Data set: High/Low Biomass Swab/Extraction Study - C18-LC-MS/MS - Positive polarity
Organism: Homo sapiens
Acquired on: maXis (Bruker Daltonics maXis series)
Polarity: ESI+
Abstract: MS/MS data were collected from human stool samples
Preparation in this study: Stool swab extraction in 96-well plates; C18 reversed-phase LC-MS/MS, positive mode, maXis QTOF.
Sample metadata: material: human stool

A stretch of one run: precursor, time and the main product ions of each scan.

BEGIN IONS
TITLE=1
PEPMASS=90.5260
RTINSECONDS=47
79.000 169
79.018 909
87.005 145
88.022 999
88.059 163
88.961 69
89.002 121
END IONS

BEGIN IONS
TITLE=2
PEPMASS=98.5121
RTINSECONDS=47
77.998 470
79.016 118
82.996 197
84.960 197
86.011 288
87.005 999
87.095 103
87.110 111
87.908 63
88.020 217
89.007 213
90.010 197
96.009 284
97.011 253
END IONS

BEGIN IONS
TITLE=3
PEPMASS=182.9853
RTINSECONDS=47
97.968 787
113.964 288
128.953 119
128.990 122
131.973 126
136.953 112
137.977 119
141.959 999
142.984 135
143.963 164
144.006 194
153.057 130
158.978 144
159.968 812
160.077 169
160.973 130
161.977 124
163.113 137
168.907 117
177.975 194
180.019 155
182.988 128
END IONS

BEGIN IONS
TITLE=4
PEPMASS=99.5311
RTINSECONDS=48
79.023 999
80.992 521
88.022 840
97.028 826
END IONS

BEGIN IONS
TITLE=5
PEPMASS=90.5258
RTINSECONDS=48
79.018 999
88.024 520
END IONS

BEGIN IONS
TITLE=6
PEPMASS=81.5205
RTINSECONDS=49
79.023 999
79.078 98
END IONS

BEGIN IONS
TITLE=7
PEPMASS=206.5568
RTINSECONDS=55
105.035 959
109.104 480
143.986 440
146.058 579
149.081 370
158.995 509
160.991 649
162.988 500
164.061 470
164.994 619
168.971 330
179.001 999
181.037 579
184.963 390
185.128 450
186.087 470
187.958 679
189.088 400
195.045 909
195.142 649
197.016 290
204.057 599
END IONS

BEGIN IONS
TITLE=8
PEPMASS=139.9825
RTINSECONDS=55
80.949 221
81.065 231
82.022 261
82.872 231
84.962 226
95.090 316
97.990 216
98.073 427
98.953 276
102.968 306
116.968 281
116.983 261
120.977 291
122.971 326
126.958 191
139.983 999
END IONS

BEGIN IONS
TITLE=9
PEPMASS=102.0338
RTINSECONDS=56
78.887 118
79.017 688
80.082 97
81.020 39
82.022 142
84.104 121
84.960 261
88.023 999
88.040 166
91.025 157
97.029 393
100.031 159
END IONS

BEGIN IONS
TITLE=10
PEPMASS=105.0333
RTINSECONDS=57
77.037 225
82.002 206
91.028 229
95.052 255
100.030 172
105.036 999
END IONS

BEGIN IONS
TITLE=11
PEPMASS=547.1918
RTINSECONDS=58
105.037 132
166.023 120
233.077 380
261.094 90
265.009 108
266.922 81
306.854 83
308.123 136
315.040 112
319.989 106
321.934 83
337.105 999
338.108 289
350.025 124
356.917 81
376.065 104
376.971 100
464.289 104
491.111 87
500.999 85
526.977 134
528.960 90
END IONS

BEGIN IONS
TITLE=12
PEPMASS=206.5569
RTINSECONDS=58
105.032 925
106.033 462
110.979 444
125.984 999
132.969 389
142.018 675
143.994 703
150.983 351
162.002 370
179.003 351
179.028 592
182.976 453
185.069 555
187.833 111
195.060 749
204.051 389
END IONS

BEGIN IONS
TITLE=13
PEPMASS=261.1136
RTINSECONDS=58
103.057 474
105.031 404
121.105 454
143.998 999
147.122 515
148.032 363
163.074 787
165.020 424
174.004 485
182.079 404
185.120 636
189.074 525
197.008 293
203.032 414
209.086 444
209.797 454
215.062 323
216.049 727
217.011 343
231.990 424
235.041 545
240.054 515
END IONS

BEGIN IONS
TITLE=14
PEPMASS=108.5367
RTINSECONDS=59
87.002 430
95.033 104
96.011 395
97.030 999
106.036 506
END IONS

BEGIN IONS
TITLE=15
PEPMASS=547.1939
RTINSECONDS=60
164.079 82
219.084 90
233.079 133
242.831 70
254.040 69
267.055 71
268.155 67
269.057 82
331.218 78
336.660 75
337.105 999
338.105 198
340.120 78
367.230 65
378.076 74
395.048 69
399.081 71
403.111 90
407.044 77
434.089 73
448.123 81
539.442 67
END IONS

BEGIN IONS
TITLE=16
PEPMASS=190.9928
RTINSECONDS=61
97.988 183
98.961 230
105.035 199
105.976 219
108.938 211
119.050 211
123.038 203
125.988 269
130.086 183
135.927 176
139.041 215
144.964 219
149.968 238
149.998 234
150.969 176
167.036 211
167.841 191
167.975 999
168.975 183
169.973 371
173.046 187
190.989 261
END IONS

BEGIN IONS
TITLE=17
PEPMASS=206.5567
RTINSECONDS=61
84.962 407
105.033 805
106.040 437
121.100 388
123.079 524
140.966 417
143.996 999
149.132 427
158.061 543
159.967 388
160.986 650
170.015 223
177.844 204
179.009 601
179.031 320
181.977 475
187.027 466
188.002 301
191.114 495
195.053 795
197.011 359
204.054 669
END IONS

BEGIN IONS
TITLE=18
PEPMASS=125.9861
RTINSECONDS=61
84.958 999
88.029 831
108.041 530
112.026 722
END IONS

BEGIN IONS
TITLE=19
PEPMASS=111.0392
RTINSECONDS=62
79.016 381
87.001 338
88.023 999
92.975 223
97.034 417
102.894 57
103.962 345
105.004 345
106.035 359
109.027 453
111.042 554
END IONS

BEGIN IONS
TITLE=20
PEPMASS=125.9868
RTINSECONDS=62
84.960 999
88.022 307
93.034 229
97.990 268
106.992 285
108.987 324
109.104 374
115.028 301
115.985 340
124.050 396
END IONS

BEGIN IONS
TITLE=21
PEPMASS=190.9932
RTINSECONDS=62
84.956 186
87.042 161
97.987 176
108.967 207
114.141 176
117.964 155
119.085 158
121.966 182
125.990 186
130.083 424
139.984 201
143.994 155
144.068 204
146.036 195
161.075 167
162.002 161
163.028 210
166.982 294
167.977 999
168.971 322
169.976 167
174.101 161
END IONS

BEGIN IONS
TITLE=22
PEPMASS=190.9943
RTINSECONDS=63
81.067 124
115.071 104
121.962 106
125.988 200
130.088 145
132.077 119
133.968 117
143.999 256
144.986 117
145.995 100
149.963 178
163.044 191
166.923 124
167.975 999
168.024 124
168.068 102
168.978 115
169.978 117
177.052 117
180.070 100
185.976 143
190.992 122
END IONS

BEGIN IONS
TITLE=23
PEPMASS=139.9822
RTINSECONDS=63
82.026 407
84.960 329
93.042 158
97.062 102
97.967 108
97.996 55
111.967 102
116.964 274
118.833 147
121.024 116
121.968 147
126.963 94
129.012 188
139.982 999
END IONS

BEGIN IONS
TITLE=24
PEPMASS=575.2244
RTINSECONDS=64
199.064 192
261.110 296
304.216 219
337.104 895
338.110 238
349.237 188
364.879 280
365.135 999
372.077 254
399.117 173
399.478 215
419.781 250
448.140 173
450.057 234
453.057 200
457.035 188
481.954 230
509.095 204
520.753 184
526.261 288
564.713 188
573.335 238
END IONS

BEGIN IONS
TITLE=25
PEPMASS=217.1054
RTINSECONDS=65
105.034 999
113.969 351
126.051 311
135.117 321
144.001 226
148.030 206
148.102 226
153.092 221
160.992 286
162.005 326
171.045 196
176.022 226
177.960 251
179.001 326
186.933 316
191.122 246
193.010 231
194.937 201
195.047 387
198.974 276
204.054 236
211.205 251
END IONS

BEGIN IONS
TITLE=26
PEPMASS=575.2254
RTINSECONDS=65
149.060 284
163.987 173
179.004 173
229.987 197
261.111 481
261.152 325
262.116 234
337.104 999
338.104 530
364.071 206
365.136 855
367.141 181
367.211 201
371.077 218
402.979 251
431.798 201
463.039 259
474.979 173
476.041 189
513.154 177
531.492 271
558.137 210
END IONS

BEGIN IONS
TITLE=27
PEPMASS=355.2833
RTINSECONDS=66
106.042 196
203.036 202
233.073 335
243.048 231
244.227 266
252.000 214
267.166 173
272.089 248
283.109 237
284.875 560
295.041 231
303.177 323
305.216 243
313.014 300
313.056 410
316.987 323
319.147 347
331.026 173
339.229 243
340.215 254
343.240 173
355.278 999
END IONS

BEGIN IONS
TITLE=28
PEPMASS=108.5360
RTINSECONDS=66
84.958 809
87.002 888
96.005 951
96.970 365
100.104 190
106.033 999
END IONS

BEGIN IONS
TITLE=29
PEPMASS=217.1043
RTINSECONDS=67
105.033 999
106.038 218
125.986 357
143.991 198
151.908 230
160.988 222
176.927 230
178.997 198
181.085 246
183.135 250
183.956 218
190.974 250
195.044 389
195.073 214
197.010 357
198.935 238
200.151 234
203.096 202
205.055 202
210.766 238
215.028 214
217.104 551
END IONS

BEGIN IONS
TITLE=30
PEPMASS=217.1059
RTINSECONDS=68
105.034 295
106.033 162
136.073 225
154.095 146
155.098 159
156.998 165
160.995 193
162.000 162
167.064 162
177.976 105
179.995 143
186.943 140
193.112 178
194.942 136
195.051 206
195.949 174
195.982 89
197.014 92
204.043 336
207.056 193
215.025 136
217.105 999
END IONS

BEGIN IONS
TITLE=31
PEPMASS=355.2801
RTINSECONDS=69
83.084 241
91.052 185
97.996 348
105.035 477
175.089 163
241.980 314
248.092 376
257.908 230
262.990 270
267.003 196
267.091 354
268.047 225
271.122 292
274.090 208
285.059 225
295.047 213
301.213 337
310.021 264
312.993 298
330.863 225
331.264 354
355.283 999
END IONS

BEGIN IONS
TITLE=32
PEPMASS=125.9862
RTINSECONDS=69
79.016 320
81.071 359
84.958 999
88.951 367
90.061 219
100.030 421
102.971 398
110.981 500
115.028 515
116.968 336
117.015 320
118.905 148
120.999 359
125.984 304
END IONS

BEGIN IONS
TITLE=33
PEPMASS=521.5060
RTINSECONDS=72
170.972 412
188.070 458
203.047 477
217.067 449
227.932 541
256.998 733
261.107 586
267.062 403
311.243 559
337.106 458
338.091 394
340.123 403
390.913 541
395.485 596
402.176 779
438.366 412
455.086 422
461.196 486
474.229 440
498.496 999
498.998 458
511.025 449
END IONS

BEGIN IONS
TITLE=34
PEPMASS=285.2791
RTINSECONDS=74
81.110 550
113.058 738
121.026 579
123.077 681
145.086 840
149.096 738
162.005 637
178.999 449
198.156 681
209.124 999
217.082 666
235.089 391
241.074 463
243.023 608
244.230 594
248.252 927
249.086 579
261.101 695
264.110 188
268.783 652
END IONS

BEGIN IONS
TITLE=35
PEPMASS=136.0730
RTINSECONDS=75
124.028 284
125.952 318
126.053 443
136.071 999
END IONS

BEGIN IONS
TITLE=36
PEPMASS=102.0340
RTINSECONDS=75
79.018 667
84.960 263
85.912 49
87.994 105
88.023 999
89.026 77
97.028 295
END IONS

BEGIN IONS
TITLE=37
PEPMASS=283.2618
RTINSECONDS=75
83.093 999
85.099 644
97.068 776
105.033 618
113.062 657
153.126 894
160.991 631
177.115 565
197.013 552
209.115 644
229.927 723
230.053 828
230.910 657
247.203 644
247.253 789
255.067 592
256.081 789
257.065 605
264.032 565
265.151 841
266.010 539
281.179 802
END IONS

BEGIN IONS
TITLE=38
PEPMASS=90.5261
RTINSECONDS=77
79.018 258
79.138 61
81.517 201
88.022 999
88.526 89
90.526 110
END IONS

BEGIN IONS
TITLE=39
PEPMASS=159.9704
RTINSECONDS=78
84.960 494
91.056 571
95.088 900
97.064 659
97.971 999
107.088 406
113.058 615
114.145 582
126.022 790
127.975 373
128.953 680
130.067 154
139.065 615
140.065 812
141.092 604
141.959 702
143.105 538
143.996 549
145.019 758
149.040 834
150.949 55
159.971 604
END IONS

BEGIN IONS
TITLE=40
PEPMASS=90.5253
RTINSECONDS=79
79.018 642
87.002 181
88.023 999
88.079 34
END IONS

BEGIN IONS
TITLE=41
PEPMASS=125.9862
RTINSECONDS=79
79.022 400
84.959 999
92.019 341
109.988 106
124.052 300
END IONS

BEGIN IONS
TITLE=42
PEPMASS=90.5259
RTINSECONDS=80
79.018 210
79.913 77
87.994 37
88.023 999
END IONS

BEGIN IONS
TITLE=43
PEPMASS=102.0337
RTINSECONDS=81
77.110 103
79.017 590
84.960 103
88.022 999
91.919 56
97.029 265
END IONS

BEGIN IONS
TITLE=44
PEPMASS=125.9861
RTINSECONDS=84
80.995 684
84.961 855
102.989 855
106.044 999
115.030 381
END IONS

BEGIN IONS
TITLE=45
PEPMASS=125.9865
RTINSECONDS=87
84.959 999
108.043 401
112.965 220
125.986 330
END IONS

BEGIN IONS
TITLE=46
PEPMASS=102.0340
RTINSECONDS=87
79.018 405
81.015 77
84.971 61
88.003 23
88.024 999
89.028 85
91.030 99
97.028 174
97.965 50
100.032 88
END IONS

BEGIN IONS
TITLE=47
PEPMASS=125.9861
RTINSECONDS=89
84.959 999
100.991 705
107.086 392
125.984 450
END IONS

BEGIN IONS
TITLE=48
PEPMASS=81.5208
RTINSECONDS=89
79.016 999
END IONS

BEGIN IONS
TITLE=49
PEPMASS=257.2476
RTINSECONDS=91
89.062 646
95.082 575
101.057 565
113.138 686
117.088 494
160.992 888
163.079 636
163.105 555
164.900 464
165.084 656
168.966 595
195.045 555
197.044 545
206.027 474
216.060 666
227.116 858
232.912 535
234.058 676
235.083 505
239.143 999
250.078 585
255.236 606
END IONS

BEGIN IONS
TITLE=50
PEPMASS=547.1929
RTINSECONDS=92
115.846 59
133.966 55
149.057 78
151.145 65
232.963 90
233.076 237
235.080 68
250.015 64
270.082 75
271.974 65
291.049 71
295.048 71
324.231 65
337.061 56
337.106 999
338.107 240
339.113 68
349.110 81
401.049 64
504.301 71
526.010 72
526.995 56
END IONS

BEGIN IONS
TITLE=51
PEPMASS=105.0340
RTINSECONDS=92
79.016 540
88.010 377
90.017 481
93.044 400
105.036 999
END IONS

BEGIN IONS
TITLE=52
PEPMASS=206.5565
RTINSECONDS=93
93.044 361
105.035 999
105.083 84
106.037 353
114.094 479
125.984 344
142.023 353
143.996 386
150.983 428
152.075 386
160.995 378
161.062 277
163.112 403
167.105 487
178.029 160
179.004 495
182.981 453
183.999 302
189.083 403
194.984 596
195.056 529
204.056 974
END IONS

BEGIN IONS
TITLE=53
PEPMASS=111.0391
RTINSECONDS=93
79.020 546
88.022 546
96.089 474
97.027 649
99.013 999
END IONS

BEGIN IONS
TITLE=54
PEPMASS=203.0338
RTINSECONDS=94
97.994 409
105.071 361
130.083 533
136.119 599
141.055 361
143.990 390
144.013 552
144.103 599
148.020 428
156.135 314
162.010 533
166.115 466
170.017 571
170.962 447
173.011 428
175.083 390
177.049 514
180.019 999
187.103 409
188.067 999
195.045 419
198.103 447
END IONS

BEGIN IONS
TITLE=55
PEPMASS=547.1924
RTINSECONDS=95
104.018 69
106.033 67
162.040 67
224.902 71
233.077 171
234.085 76
285.728 79
292.057 64
299.927 65
319.928 65
337.106 999
338.111 257
339.222 62
361.068 64
366.959 58
389.040 65
409.032 64
443.869 65
506.281 67
509.000 67
519.337 67
526.972 82
END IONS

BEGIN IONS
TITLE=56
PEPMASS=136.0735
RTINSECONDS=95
97.994 500
110.032 550
117.955 347
124.050 491
129.139 254
133.054 550
136.075 999
END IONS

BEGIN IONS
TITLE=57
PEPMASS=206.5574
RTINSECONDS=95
81.033 490
100.987 519
105.033 999
106.041 462
115.979 320
137.079 519
145.997 528
148.975 236
150.991 415
161.007 405
163.008 679
165.071 405
170.035 452
183.022 519
183.972 405
188.097 349
189.042 302
195.051 481
196.999 179
197.795 207
204.060 556
END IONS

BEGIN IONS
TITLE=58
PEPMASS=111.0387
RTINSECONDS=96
87.003 681
88.022 807
88.100 232
97.027 999
99.013 364
100.028 476
106.040 324
111.037 126
END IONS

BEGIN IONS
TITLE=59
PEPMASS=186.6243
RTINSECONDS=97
97.968 549
97.992 648
105.035 461
141.051 516
141.961 516
145.000 406
155.051 724
165.012 494
166.051 867
167.978 670
169.021 351
169.088 790
169.124 999
175.120 121
181.013 582
END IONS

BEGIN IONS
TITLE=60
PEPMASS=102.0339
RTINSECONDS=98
79.018 999
82.026 236
84.901 32
84.960 221
88.024 435
91.996 79
93.899 117
97.028 290
END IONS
